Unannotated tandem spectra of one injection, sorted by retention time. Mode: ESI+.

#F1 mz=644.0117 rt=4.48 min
# mz  rel_int
644.009  22
641.376  20
484.854  21
393.199  20
391.190  100
347.173  20
337.165  26
303.129  20
259.103  29
119.058  28

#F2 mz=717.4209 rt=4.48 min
# mz  rel_int
717.423  100
715.415  11
604.387  25
603.385  50
481.308  21
355.160  10
337.164  10
183.118  11
133.073  12
97.034  10

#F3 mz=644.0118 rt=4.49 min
# mz  rel_int
644.012  22
502.908  13
391.191  100
303.128  24
259.101  19
257.020  17
207.099  12
181.059  14
161.052  14
154.960  14

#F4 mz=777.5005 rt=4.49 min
# mz  rel_int
777.502  100
775.451  12
774.452  25
773.444  5
513.348  2
435.208  4
365.696  3
303.137  3
223.153  3
123.053  2

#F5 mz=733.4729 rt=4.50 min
# mz  rel_int
733.471  100
731.435  7
337.152  4
303.131  6
263.186  5
223.154  7
183.120  6
161.109  5
123.054  7
107.055  4

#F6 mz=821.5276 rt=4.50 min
# mz  rel_int
821.527  100
498.344  4
337.162  7
263.182  5
223.153  5
183.115  8
157.025  10
149.107  4
145.076  5
96.997  7

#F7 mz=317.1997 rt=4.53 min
# mz  rel_int
299.049  18
265.004  10
227.022  18
226.025  17
225.026  100
223.044  20
207.013  30
162.948  11
161.071  9
107.055  9

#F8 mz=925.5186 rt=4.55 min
# mz  rel_int
925.519  100
923.503  10
812.487  7
811.486  16
595.348  4
481.312  6
353.149  8
183.117  5
157.025  13
96.996  9

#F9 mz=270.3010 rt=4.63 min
# mz  rel_int
270.301  100
187.204  5
186.200  37
184.184  2
148.060  1
136.948  1
132.902  1
121.074  1
102.096  1
98.943  1

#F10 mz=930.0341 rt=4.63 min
# mz  rel_int
249.168  7
249.080  56
223.152  9
199.041  19
186.027  10
185.023  76
158.029  10
157.025  100
116.989  9
96.996  45

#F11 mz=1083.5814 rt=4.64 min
# mz  rel_int
1083.581  100
1081.568  9
1080.541  4
1053.566  6
1052.554  17
1051.557  38
969.548  8
938.525  4
937.505  5
511.210  9

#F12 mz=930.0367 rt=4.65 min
# mz  rel_int
249.169  12
249.081  50
223.151  10
199.040  20
185.023  71
158.029  9
157.025  100
129.027  9
116.988  7
96.996  61

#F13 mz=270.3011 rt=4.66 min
# mz  rel_int
270.301  100
226.232  1
188.200  1
187.204  3
186.200  31
184.187  3
152.921  1
136.947  1
102.096  2
85.067  1

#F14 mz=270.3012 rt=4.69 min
# mz  rel_int
270.301  100
224.974  1
188.948  1
187.208  2
186.201  22
170.930  1
156.151  1
154.963  2
152.920  1
102.097  3

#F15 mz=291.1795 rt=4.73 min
# mz  rel_int
291.182  9
250.172  21
249.168  100
234.141  8
233.142  11
194.931  6
152.959  6
152.919  22
133.073  6
84.925  10

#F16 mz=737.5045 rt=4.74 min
# mz  rel_int
737.504  100
735.485  2
735.432  6
621.393  2
475.184  2
282.158  2
249.169  2
223.149  2
183.116  5
181.103  3

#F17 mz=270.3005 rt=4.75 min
# mz  rel_int
270.301  100
251.180  9
186.199  22
153.101  5
149.106  6
113.065  5
109.070  10
97.032  15
95.053  17
81.036  7

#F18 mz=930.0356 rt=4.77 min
# mz  rel_int
249.080  44
235.064  30
223.152  19
199.040  24
185.023  67
183.114  14
161.057  13
157.025  100
101.028  17
96.996  47

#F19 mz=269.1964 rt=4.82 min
# mz  rel_int
223.188  10
156.085  9
155.082  100
141.101  30
135.089  4
123.089  8
121.072  6
95.053  8
93.037  7
81.035  11

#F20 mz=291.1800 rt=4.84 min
# mz  rel_int
291.181  100
239.043  4
231.066  6
203.042  5
190.941  4
172.932  4
154.918  5
152.920  9
97.959  4
95.052  4

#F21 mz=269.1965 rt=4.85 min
# mz  rel_int
223.186  13
155.082  100
141.101  29
135.089  16
125.068  44
107.055  19
95.053  21
93.037  21
81.035  28
79.019  14

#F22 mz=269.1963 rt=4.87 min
# mz  rel_int
155.081  30
135.090  38
125.067  100
121.073  20
107.055  46
95.053  22
93.038  31
83.015  23
81.035  26
79.020  23

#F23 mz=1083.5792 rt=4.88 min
# mz  rel_int
1083.581  100
1081.567  5
971.548  2
970.552  6
969.548  12
699.342  1
512.225  3
511.211  9
481.315  1
183.118  2

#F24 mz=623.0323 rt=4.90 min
# mz  rel_int
623.032  100
558.016  30
541.007  11
540.003  83
477.985  36
475.989  20
455.982  17
415.966  13
413.968  11
393.963  20

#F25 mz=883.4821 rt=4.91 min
# mz  rel_int
730.913  32
723.922  31
249.079  50
223.153  58
185.023  78
183.117  55
161.056  31
157.027  76
101.029  100
96.996  46

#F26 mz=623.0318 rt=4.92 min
# mz  rel_int
623.032  100
558.015  29
540.004  93
477.985  37
475.990  21
455.983  16
415.968  14
413.970  13
393.964  22
331.942  12

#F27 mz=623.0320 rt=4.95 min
# mz  rel_int
623.032  100
558.017  26
540.004  83
477.985  28
475.989  17
455.983  16
415.966  10
413.970  12
393.962  19
331.943  10

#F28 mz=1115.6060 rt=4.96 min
# mz  rel_int
1115.605  63
1113.589  18
1112.588  8
1111.582  11
1086.597  6
1085.584  22
1084.585  52
1083.578  100
969.550  9
511.213  11

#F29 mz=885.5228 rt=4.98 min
# mz  rel_int
249.168  25
249.081  42
235.065  23
223.153  24
185.023  66
183.116  22
157.025  100
129.027  34
101.028  35
96.996  44

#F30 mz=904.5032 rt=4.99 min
# mz  rel_int
904.496  79
249.171  21
249.080  44
223.151  39
185.022  45
183.116  29
161.056  25
157.026  100
101.028  33
96.997  52

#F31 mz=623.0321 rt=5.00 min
# mz  rel_int
623.032  100
558.015  26
540.004  85
477.985  32
475.989  19
455.983  14
415.966  11
413.970  12
393.963  21
331.943  11

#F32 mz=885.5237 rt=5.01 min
# mz  rel_int
249.170  20
249.082  53
223.152  34
199.040  16
185.023  100
161.059  21
157.025  100
129.028  20
101.028  35
96.996  53

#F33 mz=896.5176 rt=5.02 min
# mz  rel_int
249.170  28
249.082  48
223.153  31
199.039  20
185.024  71
183.116  28
161.058  19
157.025  100
101.028  49
96.997  55

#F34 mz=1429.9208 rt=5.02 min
# mz  rel_int
1429.919  100
1427.894  51
1426.878  30
1425.882  17
267.218  3
263.184  3
249.170  3
223.155  7
195.118  4
183.116  4

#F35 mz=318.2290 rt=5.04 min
# mz  rel_int
318.229  100
217.103  10
162.953  13
159.095  12
157.077  12
133.073  16
119.056  16
107.054  10
105.039  12
81.034  12

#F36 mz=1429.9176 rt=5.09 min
# mz  rel_int
1429.919  83
1427.906  100
1426.906  78
1425.900  52
481.308  3
373.263  2
249.168  3
224.153  4
223.151  9
183.119  4

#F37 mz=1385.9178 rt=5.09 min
# mz  rel_int
1383.887  81
1382.873  76
1381.858  29
457.326  44
425.300  29
267.217  61
263.186  61
223.150  100
183.116  33
155.082  30

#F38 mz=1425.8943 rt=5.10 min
# mz  rel_int
1425.905  100
1423.884  41
1422.872  6
1421.899  4
307.223  5
263.187  8
249.169  5
223.150  14
191.126  5
179.084  4

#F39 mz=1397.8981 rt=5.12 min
# mz  rel_int
1397.899  100
1395.887  38
1394.870  11
1393.866  7
373.261  4
267.222  4
263.187  9
249.170  5
223.152  14
123.051  4

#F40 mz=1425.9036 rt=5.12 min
# mz  rel_int
1425.907  100
1423.889  21
1422.879  5
1421.900  4
264.185  3
263.185  9
224.155  4
223.150  6
191.086  3
135.092  3

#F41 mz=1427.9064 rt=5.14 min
# mz  rel_int
1427.903  100
1425.903  90
1424.882  18
1423.879  8
709.436  3
677.402  3
263.186  5
223.152  5
187.127  4
155.081  3

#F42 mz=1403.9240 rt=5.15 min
# mz  rel_int
1401.895  78
1400.904  100
1399.906  97
405.289  22
307.215  28
263.184  41
249.169  29
224.154  22
223.151  84
161.110  23

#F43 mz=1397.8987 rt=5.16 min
# mz  rel_int
1397.895  100
1395.884  52
1394.879  11
1393.893  6
321.231  3
267.218  3
263.186  6
227.164  3
223.150  9
183.117  4

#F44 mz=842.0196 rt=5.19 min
# mz  rel_int
461.322  44
443.311  30
411.284  30
249.169  94
223.152  75
183.116  100
161.057  34
155.082  29
123.052  36
101.028  93

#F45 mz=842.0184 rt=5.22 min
# mz  rel_int
249.169  76
223.152  80
215.147  27
185.024  27
183.116  71
147.093  30
129.027  29
123.053  36
101.028  100
96.996  33

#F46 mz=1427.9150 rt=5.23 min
# mz  rel_int
1427.908  100
1425.894  52
1424.878  13
1423.878  7
263.183  4
251.183  2
249.171  2
223.152  5
183.119  3
159.092  2

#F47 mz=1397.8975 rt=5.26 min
# mz  rel_int
1397.898  100
1395.886  61
1394.869  13
1393.858  6
403.275  1
337.264  2
263.184  2
249.169  2
223.152  6
155.082  2

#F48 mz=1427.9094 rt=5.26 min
# mz  rel_int
1427.906  100
1425.894  61
1424.887  17
1423.879  10
373.267  2
263.186  5
223.152  5
183.120  3
159.092  3
157.025  3

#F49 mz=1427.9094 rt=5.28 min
# mz  rel_int
1427.911  100
1425.893  52
1424.881  18
1423.875  8
263.183  2
249.167  2
224.154  3
223.151  9
183.113  2
95.054  2

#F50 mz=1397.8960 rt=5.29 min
# mz  rel_int
1397.898  100
1395.886  98
1394.869  13
1393.859  7
709.455  3
263.183  5
251.109  3
223.152  6
155.082  3
123.053  5

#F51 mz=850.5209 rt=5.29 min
# mz  rel_int
699.470  44
359.250  36
249.168  100
223.151  89
183.116  58
161.058  38
155.082  41
123.052  39
101.028  66
96.996  31

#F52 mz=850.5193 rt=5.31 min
# mz  rel_int
699.469  59
249.170  90
223.150  100
183.117  81
161.059  34
157.025  37
155.081  35
123.052  36
101.028  64
96.996  43

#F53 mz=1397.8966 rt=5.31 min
# mz  rel_int
1397.895  100
1395.882  76
1394.873  19
1393.868  13
391.274  3
267.217  2
263.186  3
249.167  3
223.151  9
183.117  3

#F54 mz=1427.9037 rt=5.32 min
# mz  rel_int
1427.905  100
1425.893  67
1424.883  21
1423.874  9
293.198  2
267.220  2
263.182  4
224.155  2
223.151  10
163.096  2

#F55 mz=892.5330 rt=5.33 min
# mz  rel_int
249.169  24
249.081  61
223.151  22
199.040  15
185.023  76
183.117  22
161.058  16
157.025  100
101.028  37
96.997  51

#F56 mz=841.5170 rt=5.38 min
# mz  rel_int
461.320  40
411.282  23
359.249  25
249.169  76
223.152  54
183.116  75
161.057  41
155.081  23
123.052  33
101.028  100

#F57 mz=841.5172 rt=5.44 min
# mz  rel_int
461.320  43
249.170  100
223.151  98
185.024  55
183.115  69
161.058  45
157.026  83
155.082  42
101.028  94
96.996  42

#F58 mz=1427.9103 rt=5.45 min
# mz  rel_int
1427.909  100
1425.898  63
1424.885  16
1423.871  7
709.461  2
263.185  2
249.171  2
223.151  7
183.043  3
123.052  2

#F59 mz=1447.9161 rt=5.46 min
# mz  rel_int
1447.915  100
1445.913  38
1444.915  31
1443.910  19
267.214  3
263.184  4
223.152  9
183.117  3
161.109  3
137.070  3

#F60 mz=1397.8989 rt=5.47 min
# mz  rel_int
1397.899  100
1395.887  64
1394.870  13
1393.858  6
699.469  4
627.390  4
263.184  5
249.169  8
223.151  14
155.083  6

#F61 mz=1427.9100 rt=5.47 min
# mz  rel_int
1427.911  100
1425.897  63
1424.885  12
1423.887  8
709.464  2
405.290  2
263.186  3
249.168  2
223.150  8
183.115  3

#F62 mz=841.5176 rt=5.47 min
# mz  rel_int
838.510  38
838.009  44
249.169  73
223.151  63
185.025  42
183.117  53
161.058  28
157.025  40
101.028  100
96.996  32

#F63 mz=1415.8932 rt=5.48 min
# mz  rel_int
1415.897  98
1413.905  100
1412.912  71
1411.905  47
263.187  12
249.169  5
223.152  12
183.119  3
155.082  4
123.052  5

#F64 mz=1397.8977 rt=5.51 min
# mz  rel_int
1397.895  100
1395.883  94
1394.872  13
1393.877  10
695.433  2
391.274  2
263.190  4
249.165  2
223.151  7
155.081  3

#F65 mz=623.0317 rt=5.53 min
# mz  rel_int
623.032  100
558.013  25
541.007  9
540.003  82
477.985  32
475.988  15
455.982  15
415.966  13
413.971  13
393.963  18

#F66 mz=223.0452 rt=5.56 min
# mz  rel_int
210.991  8
209.994  16
208.993  100
208.014  10
207.013  81
192.976  6
191.981  9
190.980  72
169.011  7
150.998  7

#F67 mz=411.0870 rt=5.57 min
# mz  rel_int
411.087  100
409.215  5
358.971  2
337.188  2
233.011  2
227.024  4
225.041  3
224.017  3
223.016  7
73.011  3

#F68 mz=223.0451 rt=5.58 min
# mz  rel_int
210.990  8
209.993  12
208.993  96
207.014  100
191.980  10
190.980  74
180.961  9
169.009  12
118.972  7
84.926  22

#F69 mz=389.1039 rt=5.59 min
# mz  rel_int
300.051  8
299.050  31
281.037  12
227.023  10
226.026  20
225.025  100
223.046  40
207.013  23
167.032  9
149.019  11

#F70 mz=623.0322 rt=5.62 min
# mz  rel_int
623.032  100
558.015  23
541.006  8
540.004  79
477.985  29
475.990  14
455.982  16
415.966  8
413.968  10
393.964  17

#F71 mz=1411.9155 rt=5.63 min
# mz  rel_int
1411.915  100
1409.898  17
1408.891  2
1407.878  1
725.448  1
709.455  1
263.185  1
249.169  1
223.152  2
155.083  1

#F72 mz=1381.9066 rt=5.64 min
# mz  rel_int
1381.905  100
1379.886  3
1378.873  1
709.447  1
695.432  1
223.151  2

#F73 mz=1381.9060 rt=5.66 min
# mz  rel_int
1381.905  100
1379.889  5
1378.879  1
1377.884  1
1155.713  1
709.459  1
695.440  1
307.218  1
223.151  1
183.116  1

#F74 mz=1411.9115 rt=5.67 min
# mz  rel_int
1411.910  100
1409.901  100
1408.897  7
1407.885  3
725.453  1
715.443  2
709.448  2
263.186  3
249.169  2
223.150  6

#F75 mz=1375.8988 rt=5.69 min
# mz  rel_int
461.325  27
443.313  20
429.293  21
411.282  24
263.186  27
249.168  59
223.151  100
183.117  26
155.083  24
123.053  21

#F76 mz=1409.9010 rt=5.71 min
# mz  rel_int
1409.902  100
1407.893  3
1406.909  1
715.440  1
709.449  2
267.220  1
263.186  1
249.170  1
223.151  3
183.117  1

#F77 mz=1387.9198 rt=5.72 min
# mz  rel_int
1385.908  22
1384.913  53
1383.911  70
651.412  34
633.401  30
601.373  25
405.297  25
263.185  42
223.151  100
181.028  26

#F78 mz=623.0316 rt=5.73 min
# mz  rel_int
623.032  100
558.017  24
541.006  9
540.004  76
477.986  32
475.989  17
455.983  12
415.967  11
413.972  10
393.965  17

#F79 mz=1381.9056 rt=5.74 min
# mz  rel_int
1381.906  100
1379.889  5
1378.882  1
651.415  1
633.402  1
601.374  1
405.294  1
263.185  2
223.151  3
181.027  1

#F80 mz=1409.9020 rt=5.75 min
# mz  rel_int
1409.901  100
1407.881  3
1406.891  1
1125.666  1
714.444  1
713.440  1
709.453  1
495.326  1
263.184  1
223.152  2

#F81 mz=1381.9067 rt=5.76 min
# mz  rel_int
1381.906  100
1379.893  7
1378.885  2
651.411  1
633.401  1
405.294  1
267.219  1
263.186  1
223.151  4
181.029  1

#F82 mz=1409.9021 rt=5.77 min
# mz  rel_int
1409.902  100
1407.889  6
1406.881  1
713.934  1
709.458  1
263.186  2
249.170  1
224.158  1
223.152  3
183.116  1

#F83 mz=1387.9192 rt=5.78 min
# mz  rel_int
1385.906  20
1384.913  42
1383.911  55
651.413  21
633.399  24
601.374  20
405.291  19
263.186  46
223.151  100
181.029  18

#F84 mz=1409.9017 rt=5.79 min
# mz  rel_int
1409.901  100
1407.881  8
1406.902  2
1405.907  1
709.449  1
267.215  1
263.186  3
223.151  5
183.116  1
147.090  1

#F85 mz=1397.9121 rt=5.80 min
# mz  rel_int
1397.911  100
1395.887  26
1394.882  5
1393.881  3
267.217  1
263.186  2
223.153  3
183.116  2
151.088  1
123.052  1

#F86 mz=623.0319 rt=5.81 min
# mz  rel_int
623.033  100
558.015  26
540.004  83
477.986  31
475.989  16
455.983  15
415.968  10
413.970  12
393.963  17
331.944  9

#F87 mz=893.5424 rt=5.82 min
# mz  rel_int
249.170  21
249.082  70
223.151  34
199.040  21
185.023  78
183.117  15
157.025  100
155.082  15
101.028  17
96.996  58

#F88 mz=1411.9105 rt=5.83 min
# mz  rel_int
1411.914  100
1409.903  65
1408.898  6
1407.884  4
321.231  1
267.218  1
263.185  3
223.151  4
183.116  2
155.082  1

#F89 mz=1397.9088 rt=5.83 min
# mz  rel_int
1397.899  100
1395.888  71
1394.877  11
1393.877  7
267.217  2
263.186  4
223.151  7
187.128  1
183.119  2
123.053  1

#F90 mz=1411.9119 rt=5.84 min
# mz  rel_int
1411.913  100
1409.901  68
1408.894  8
1407.893  5
723.437  1
709.453  2
373.266  1
263.188  2
223.151  5
163.090  1

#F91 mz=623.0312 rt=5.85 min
# mz  rel_int
623.032  100
620.443  29
619.440  22
558.016  27
540.004  89
477.986  30
475.991  21
455.983  18
415.965  13
393.962  17

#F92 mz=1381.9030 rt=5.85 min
# mz  rel_int
1381.905  100
1379.889  31
1378.880  6
1377.880  2
405.298  1
263.184  3
249.170  1
223.152  5
183.118  1
151.086  1

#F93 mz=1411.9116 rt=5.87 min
# mz  rel_int
1411.913  100
1409.902  68
1408.885  6
1407.888  6
709.448  1
263.185  3
249.169  2
223.153  3
183.116  1
147.090  1

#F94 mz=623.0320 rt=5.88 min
# mz  rel_int
623.032  100
621.445  17
620.443  57
619.440  47
558.016  26
540.005  78
477.984  27
475.989  16
455.984  12
393.963  13

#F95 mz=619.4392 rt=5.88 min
# mz  rel_int
619.440  100
558.016  10
540.005  30
477.985  11
475.989  7
455.983  6
415.967  3
413.969  4
393.965  6
331.943  3

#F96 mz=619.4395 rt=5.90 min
# mz  rel_int
619.439  100
558.015  9
540.004  28
477.985  12
475.991  6
455.983  5
415.967  4
413.970  4
393.963  7
331.944  3

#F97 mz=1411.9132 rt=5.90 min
# mz  rel_int
1411.913  100
1409.901  63
1408.892  5
1407.882  3
709.460  2
267.219  1
263.187  2
223.152  3
183.115  1
123.052  2

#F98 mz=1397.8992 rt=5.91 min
# mz  rel_int
1397.895  100
1395.888  53
1394.883  8
1393.874  4
263.186  1
249.170  2
224.156  1
223.153  5
183.116  2
159.090  1

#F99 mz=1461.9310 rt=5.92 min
# mz  rel_int
1461.932  100
1459.912  20
1458.907  19
1457.904  11
1397.885  1
881.535  2
603.390  1
499.319  1
263.189  1
223.151  1

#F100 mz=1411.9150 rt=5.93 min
# mz  rel_int
1411.914  100
1409.899  40
1408.892  4
1407.889  3
714.444  1
709.453  1
495.322  1
267.219  1
263.185  1
223.152  3

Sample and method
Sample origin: Rivulariaceae (cyanobacteria)
MS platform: maXis
Sample: method: C18 reversed phase LC-MS/MS, maXis Q-TOF, ESI
Data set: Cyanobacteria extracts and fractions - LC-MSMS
